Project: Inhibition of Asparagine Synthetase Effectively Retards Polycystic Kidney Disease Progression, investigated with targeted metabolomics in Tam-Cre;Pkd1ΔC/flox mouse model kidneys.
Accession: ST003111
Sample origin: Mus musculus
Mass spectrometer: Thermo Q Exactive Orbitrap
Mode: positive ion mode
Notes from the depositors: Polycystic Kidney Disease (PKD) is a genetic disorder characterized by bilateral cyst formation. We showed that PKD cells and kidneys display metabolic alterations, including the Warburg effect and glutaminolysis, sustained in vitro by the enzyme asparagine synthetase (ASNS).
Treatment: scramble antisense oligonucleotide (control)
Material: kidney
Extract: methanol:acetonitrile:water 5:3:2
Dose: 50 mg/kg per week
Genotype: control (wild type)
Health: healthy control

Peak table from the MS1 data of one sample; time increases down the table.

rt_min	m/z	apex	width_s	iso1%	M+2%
1.85	188.000	1.3e5	6	-	-
1.85	345.227	1.3e5	1	-	-
1.85	243.102	1.2e5	1	-	-
1.85	582.037	1.1e5	1	-	-
1.85	197.001	1.0e5	4	-	-
1.85	97.969	9.8e4	6	-	-
1.85	204.105	1.8e6	1	9	-
1.85	194.081	1.1e6	1	-	-
1.85	270.042	7.2e5	1	-	-
1.85	245.138	2.9e5	2	-	-
1.85	473.053	2.2e5	1	-	-
1.85	290.178	2.0e5	1	-	-
1.85	367.226	1.8e5	1	-	-
1.85	287.233	1.7e5	1	-	-
1.85	330.228	1.5e5	2	-	-
1.85	216.123	1.4e5	2	-	-
1.85	244.096	1.4e5	1	-	-
1.85	175.090	9.7e4	79	-	-
1.85	247.111	9.6e4	2	-	-
1.85	161.970	9.0e4	3	-	-
1.86	99.014	2.5e6	8	-	-
1.86	90.009	1.3e6	14	-	-
1.86	112.528	1.0e6	5	-	-
1.86	115.964	5.3e5	3	-	-
1.86	98.016	1.5e5	12	-	-
1.86	209.082	1.2e5	2	-	-
1.86	155.987	9.5e4	11	-	-
1.86	213.983	8.4e4	5	-	-
1.86	268.027	7.8e4	2	-	-
1.86	131.974	1.4e6	5	-	-
1.86	77.999	1.0e6	64	-	-
1.86	90.507	7.0e5	1	-	-
1.86	321.131	4.8e5	1	-	-
1.86	197.551	3.9e5	1	-	-
1.86	233.092	3.8e5	1	-	-
1.86	112.520	2.7e5	2	-	-
1.86	126.972	2.5e5	12	-	-
1.86	349.989	2.2e5	2	-	-
1.86	135.081	1.9e5	1	-	-
1.86	98.014	1.7e5	10	-	-
1.86	278.610	1.3e5	4	-	-
1.86	131.035	9.5e4	1	-	-
1.87	331.205	1.2e6	1	18	-
1.87	299.149	4.8e5	1	-	-
1.87	379.212	2.7e5	1	-	-
1.87	165.076	2.7e5	1	-	-
1.87	260.022	1.8e5	1	-	-
1.87	166.106	1.7e5	1	-	-
1.87	315.144	1.7e5	1	-	-
1.87	426.218	1.7e5	7	-	-
1.87	172.133	1.3e5	3	-	-
1.87	399.074	1.2e5	1	-	-
1.87	127.979	1.2e5	9	-	-
1.87	184.133	1.2e5	3	-	-
1.87	256.063	1.0e5	1	-	-
1.87	99.516	8.8e4	4	-	-
1.87	118.528	1.8e6	11	-	-
1.87	394.058	3.6e5	2	-	-
1.87	486.227	1.8e5	1	-	-
1.87	332.243	1.6e5	1	-	-
1.87	119.528	1.2e5	5	-	-
1.87	155.107	1.0e5	7	-	-
1.87	112.967	8.2e4	7	-	-
1.87	154.994	8.0e4	2	-	-
1.88	97.515	2.2e6	20	-	-
1.88	131.974	1.6e6	2	-	-
1.88	248.168	1.1e6	1	-	-
1.88	288.217	9.4e5	1	15	-
1.88	287.889	6.0e5	5	-	-
1.88	167.999	2.7e5	8	-	-
1.88	172.006	2.5e5	12	-	-
1.88	318.887	1.7e5	5	-	-
1.88	305.899	1.6e5	4	-	-
1.88	178.991	1.3e5	16	-	-
1.88	113.029	1.2e5	8	-	-
1.88	111.530	8.0e4	12	-	-
1.88	110.521	1.1e6	12	-	-
1.88	68.993	7.9e5	4	-	-
1.88	425.215	7.1e5	60	-	-
1.88	156.991	5.3e5	6	-	-
1.88	337.596	3.4e5	2	29	-
1.88	539.249	3.2e5	1	-	-
1.88	200.996	2.8e5	13	-	-
1.88	245.092	2.6e5	1	-	-
1.88	90.005	2.5e5	8	-	-
1.88	170.060	2.1e5	2	-	-
1.88	209.154	2.0e5	2	-	-
1.88	89.008	1.8e5	13	-	-
1.88	289.631	1.7e5	2	-	-
1.88	201.991	1.6e5	13	-	-
1.88	221.686	1.2e5	1	-	-
1.88	113.528	1.0e5	6	-	-
1.88	285.893	1.0e5	5	-	-
1.88	199.975	9.5e4	4	-	-
1.88	308.146	8.3e4	2	-	-
1.88	77.001	7.7e4	4	-	-
1.89	159.969	1.3e6	5	5	-
1.89	112.528	1.1e6	3	-	-
1.89	251.185	6.2e5	2	-	-
1.89	111.519	5.4e5	11	-	-
1.89	328.915	4.2e5	5	-	-
1.89	195.993	3.6e5	17	-	-
1.89	174.112	3.3e5	1	-	-
1.89	286.635	3.3e5	2	39	-
1.89	542.322	2.3e5	2	22	-
1.89	141.995	1.5e5	11	-	-
1.89	218.139	1.3e5	1	-	-
1.89	295.212	1.3e5	1	-	-
1.89	125.536	1.3e5	7	-	-
1.89	98.015	1.0e5	10	-	-
1.89	249.593	9.5e4	4	-	-
1.89	273.167	6.2e5	2	12	-
1.89	111.969	5.2e5	12	-	-
1.89	105.520	3.5e5	39	-	-
1.89	107.020	2.4e5	29	-	-
1.89	119.029	1.8e5	6	-	-
1.89	270.170	1.7e5	1	-	-
1.89	379.251	1.2e5	9	-	-
1.89	129.979	1.1e5	15	-	-
1.89	330.163	1.1e5	23	-	-
1.89	143.959	1.0e5	19	-	-
1.89	574.259	1.0e5	2	-	-
1.89	133.975	9.8e4	10	-	-
1.89	441.189	9.4e4	5	-	-
1.89	284.058	1.2e6	1	-	-
1.89	127.112	2.8e5	2	-	-
1.89	183.021	1.8e5	11	-	-
1.89	596.356	1.3e5	5	-	-
1.89	402.285	1.2e5	1	-	-
1.89	81.070	1.0e5	2	-	-
1.89	429.187	9.8e4	11	-	-
1.89	104.107	7.7e4	3	-	-
1.90	137.133	7.0e5	2	-	-
1.90	152.995	6.0e5	10	-	-
1.90	115.964	5.8e5	2	-	-
1.90	188.201	4.5e5	1	-	-
1.90	546.356	2.7e5	3	32	-
1.90	117.960	2.4e5	13	-	-
1.90	314.233	1.9e5	2	-	-
1.90	301.027	1.9e5	1	-	-
1.90	243.088	1.7e5	1	-	-
1.90	300.641	1.5e5	3	-	-
1.90	516.299	1.3e5	3	-	-
1.90	339.141	1.2e5	2	-	-
1.90	224.012	1.1e5	10	-	-
1.90	237.149	1.1e5	2	-	-
1.90	157.988	1.1e5	11	-	-
1.90	184.485	9.8e4	13	-	-
1.90	316.145	9.4e4	1	-	-
1.90	149.988	8.4e4	12	-	-
1.90	334.274	8.0e4	3	-	-
1.90	131.974	1.4e6	5	-	-
1.90	206.081	9.9e5	1	15	-
1.90	90.007	5.0e5	14	12	-
1.90	131.049	4.7e5	2	-	-
1.90	97.065	2.4e5	2	-	-
1.90	198.149	2.3e5	1	-	-
1.90	488.243	2.1e5	1	-	-
1.90	116.524	2.0e5	10	-	-
1.90	171.530	1.9e5	2	-	-
1.90	441.246	1.8e5	1	-	-
1.90	254.047	1.7e5	2	-	-
1.90	269.138	9.3e4	10	-	-
1.90	229.144	8.2e4	1	-	-
1.91	114.073	4.8e5	9	-	-
1.91	262.238	4.7e5	1	-	-
1.91	202.217	4.6e5	1	-	-
1.91	218.121	4.2e5	1	-	-
1.91	222.693	1.6e5	1	-	-
1.91	140.996	1.5e5	11	-	-
1.91	216.159	1.5e5	1	-	-
1.91	480.278	1.4e5	2	-	-
1.91	169.977	1.2e5	11	-	-
1.91	345.657	1.1e5	4	-	-
1.91	570.218	1.1e5	2	-	-
1.91	274.184	2.2e6	1	12	-
1.91	97.515	2.2e6	6	-	-
1.91	88.509	1.3e6	16	-	-
1.91	119.014	3.5e5	12	-	-
1.91	112.520	3.4e5	5	-	-
1.91	379.296	1.8e5	1	-	-
1.91	117.530	1.6e5	8	-	-
1.91	257.157	1.6e5	1	-	-
1.91	131.035	1.5e5	6	-	-
1.91	227.164	1.2e5	2	-	-
1.91	327.217	1.1e5	1	-	-
1.91	72.937	8.3e4	5	-	-
1.92	77.999	8.2e5	4	-	-
1.92	110.519	7.4e5	6	-	-
1.92	310.162	6.0e5	4	-	-
1.92	155.994	4.8e5	11	-	-
1.92	109.524	2.9e5	9	-	-
1.92	117.028	2.4e5	6	-	-
1.92	260.222	1.8e5	1	-	-
1.92	358.259	1.4e5	2	-	-
1.92	491.713	1.0e5	6	-	-
1.92	130.533	1.1e6	12	-	-
1.92	111.522	8.2e5	12	-	-
1.92	345.227	2.5e5	1	-	-
1.92	636.387	2.5e5	3	31	-
1.92	244.227	2.3e5	2	-	-
1.92	400.252	1.5e5	3	-	-
1.92	196.017	1.5e5	10	-	-
1.92	199.169	1.2e5	2	-	-
1.92	299.633	9.3e4	5	-	-
1.92	92.504	7.8e4	4	-	-
1.93	99.512	2.4e6	13	-	-
1.93	109.522	3.4e5	12	-	-
1.93	322.165	2.4e5	1	-	-
1.93	119.523	1.6e5	7	-	-
1.93	261.127	1.4e5	1	-	-
1.93	412.242	1.4e5	10	-	-
1.93	194.154	1.3e5	2	-	-
1.93	226.012	8.1e4	8	-	-
1.93	91.505	3.2e5	13	-	-
1.93	526.258	1.3e5	1	-	-
1.93	129.536	1.1e5	12	-	-
1.93	303.058	9.8e4	11	-	-
1.93	449.726	7.7e4	4	-	-
1.93	309.227	3.5e5	2	20	-
1.93	315.264	2.2e5	1	-	-
1.93	310.664	1.8e5	4	41	-
1.93	309.670	1.4e5	1	-	-
1.93	415.171	1.2e5	9	-	-
1.94	524.371	2.1e6	4	26	5
1.94	163.133	1.6e6	1	10	-
1.94	185.115	1.5e6	2	10	-
1.94	90.507	8.9e5	6	-	-
1.94	359.327	8.8e5	1	22	-
1.94	156.991	6.7e5	6	-	-
1.94	382.259	6.1e5	1	-	-
1.94	316.248	5.8e5	1	21	-
1.94	378.243	5.7e5	9	48	-
1.94	276.199	5.3e5	1	-	-
1.94	289.157	4.6e5	3	36	-
1.94	285.076	2.9e5	1	-	-
1.94	158.986	2.9e5	12	-	-
1.94	331.209	2.7e5	2	-	-
1.94	494.812	2.2e5	2	48	-
1.94	263.058	2.1e5	2	-	-
1.94	245.047	2.0e5	1	-	-
1.94	384.274	1.7e5	1	-	-
1.94	298.074	1.7e5	1	-	-
1.94	403.743	1.4e5	8	-	-
1.94	222.606	1.4e5	2	-	-
1.94	349.259	1.3e5	2	-	-
1.94	149.956	1.0e5	2	-	-
1.94	285.066	1.0e5	1	-	-
1.94	215.128	8.3e4	4	-	-
1.94	482.361	1.5e6	4	31	5
1.94	127.112	1.4e6	2	8	-
1.94	184.986	1.2e6	8	-	-
1.94	131.534	9.5e5	10	-	-
1.94	113.017	6.7e5	11	-	-
1.94	145.122	5.5e5	2	-	-
1.94	139.988	5.5e5	11	-	-
1.94	230.175	4.9e5	1	-	-
1.94	212.165	4.3e5	1	-	-
1.94	419.756	4.1e5	8	-	-
1.94	202.016	3.1e5	2	-	-
1.94	107.071	3.1e5	2	-	-
1.94	112.520	3.0e5	4	-	-
1.94	150.056	2.7e5	2	-	-
1.94	129.543	1.9e5	2	-	-
1.94	209.013	1.7e5	7	-	-
1.94	437.268	1.5e5	7	-	-
1.94	478.806	1.4e5	1	-	-
1.94	165.991	1.1e5	10	-	-
1.94	89.060	1.1e5	1	-	-
1.94	98.016	8.8e4	3	-	-
1.94	504.344	8.8e4	7	-	-
1.94	169.006	8.0e4	9	-	-
1.94	399.267	8.0e4	6	-	-
1.95	418.748	1.6e6	9	-	-
1.95	186.981	4.8e5	12	-	-
1.95	132.531	4.2e5	9	-	-
1.95	207.018	3.3e5	8	-	-
1.95	141.983	2.6e5	10	-	-
1.95	207.159	2.0e5	2	-	-
1.95	201.172	1.8e5	1	-	-
1.95	429.750	1.3e5	9	-	-
1.95	300.199	1.3e5	1	-	-
1.95	417.750	1.3e5	8	-	-
1.95	367.209	1.2e5	2	-	-
1.95	390.229	1.1e5	8	-	-
1.95	237.174	9.0e4	2	-	-
1.95	491.307	8.3e4	1	-	-
1.95	327.217	1.9e5	2	-	-
1.95	211.169	1.8e5	2	-	-
1.95	132.035	1.4e5	8	-	-
1.95	401.762	1.1e5	7	-	-
1.95	454.329	9.1e4	1	-	-
1.95	251.162	8.1e4	1	-	-
1.96	401.186	2.0e5	1	-	-
1.96	650.403	1.8e5	3	-	-
1.96	393.740	1.6e5	8	-	-
1.96	120.026	1.2e5	8	-	-
1.96	408.758	1.2e5	6	-	-
1.96	433.766	1.1e5	8	-	-
1.96	496.723	9.9e4	2	-	-
1.96	139.041	9.5e4	13	-	-
1.96	404.244	8.9e4	3	-	-
1.96	430.748	1.5e6	9	52	-
1.96	406.748	1.5e6	9	47	-
1.96	399.764	1.4e6	9	50	-
1.96	419.250	8.5e5	9	-	-
1.96	415.261	7.2e5	9	19	-
1.96	318.279	7.1e5	4	22	-
1.96	268.063	3.0e5	2	-	-
1.96	432.258	2.8e5	6	-	-
1.96	405.750	1.4e5	6	-	-
1.96	570.355	1.3e5	2	-	-
1.96	443.756	1.2e5	10	-	-
1.96	417.740	1.2e5	9	-	-
1.96	592.397	1.2e5	5	-	-
1.96	379.752	1.0e5	5	-	-
1.96	413.779	8.7e4	5	-	-
1.96	188.979	8.7e4	8	-	-
1.96	184.002	8.6e4	8	-	-
1.96	803.041	7.8e4	4	-	-
1.96	179.064	7.7e4	1	-	-
1.97	415.202	1.1e6	1	26	-
1.97	205.017	3.2e5	12	-	-
1.97	421.265	2.9e5	8	46	-
1.97	528.274	1.8e5	1	-	-
1.97	288.199	1.5e5	1	-	-
1.97	242.121	1.0e5	1	-	-
1.97	232.137	7.5e5	2	12	-
1.97	407.756	7.0e5	8	-	-
1.97	342.264	2.8e5	2	26	-
1.97	386.290	1.5e5	2	-	-
1.97	143.107	1.2e5	2	-	-
1.97	405.740	1.1e5	11	-	-
1.98	423.758	1.7e6	9	-	-
1.98	411.740	2.8e5	8	-	-
1.98	216.196	2.6e5	1	-	-
1.98	240.232	1.5e5	2	-	-
1.98	124.087	1.3e5	5	-	-
1.98	113.071	1.2e5	2	-	-
1.98	410.751	9.7e4	8	-	-
1.98	359.167	8.3e4	6	-	-
1.98	406.252	8.2e4	2	-	-
1.98	100.040	8.0e4	3	-	-
1.98	435.758	7.7e4	5	-	-
1.98	230.248	1.9e6	1	14	-
1.98	290.269	1.3e6	1	17	-
1.98	363.217	2.2e5	1	-	-
1.98	200.164	1.9e5	2	-	-
1.98	412.260	1.5e5	6	-	-
1.98	568.340	1.5e5	7	-	-
1.98	318.300	1.4e5	1	-	-
1.98	402.735	9.1e4	6	-	-
1.98	316.285	9.1e4	1	-	-
1.98	482.324	2.8e5	3	-	-
1.98	389.727	1.9e5	8	-	-
1.98	411.758	1.7e5	7	-	-
1.98	401.266	1.5e5	6	-	-
1.98	389.251	1.4e5	1	-	-
1.98	367.269	1.4e5	1	-	-
1.98	410.244	1.1e5	10	-	-
1.98	422.751	8.7e4	10	-	-
1.98	811.038	7.8e4	2	-	-
1.99	186.222	9.7e5	1	-	-
1.99	320.295	5.2e5	3	26	-
1.99	431.756	4.1e5	8	-	-
1.99	408.258	3.5e5	8	-	-
1.99	266.173	2.9e5	1	-	-
1.99	285.290	2.9e5	2	-	-
1.99	384.296	2.4e5	2	-	-
1.99	163.991	1.7e5	10	-	-
1.99	250.619	1.5e5	1	-	-
1.99	419.749	1.2e5	5	-	-
1.99	152.016	1.1e5	2	-	-
1.99	498.289	9.4e4	2	-	-
1.99	424.260	1.1e6	8	26	-
1.99	405.285	7.5e5	2	21	-
1.99	387.274	7.2e5	2	26	-
1.99	432.764	7.1e5	8	51	-
1.99	272.258	5.5e5	1	-	-
1.99	427.267	5.1e5	2	31	-
1.99	420.764	5.1e5	7	-	-
1.99	422.311	3.5e5	2	-	-
1.99	420.258	2.5e5	8	-	-
1.99	348.326	2.4e5	5	23	-
1.99	135.081	1.8e5	2	-	-
1.99	207.124	1.6e5	2	-	-
1.99	412.306	1.6e5	1	-	-
1.99	516.299	1.5e5	2	-	-
1.99	328.231	1.4e5	1	-	-
1.99	131.035	1.4e5	5	-	-
1.99	398.766	1.2e5	11	-	-
1.99	198.185	9.9e4	1	-	-
1.99	369.264	9.6e4	1	-	-
1.99	418.251	9.4e4	4	-	-
2.00	288.253	1.8e6	1	17	-
2.00	296.146	1.8e6	2	31	-
2.00	518.322	4.4e5	2	29	-
2.00	415.763	3.4e5	8	-	-
2.00	316.660	3.2e5	2	32	-
2.00	171.149	3.1e5	79	-	-
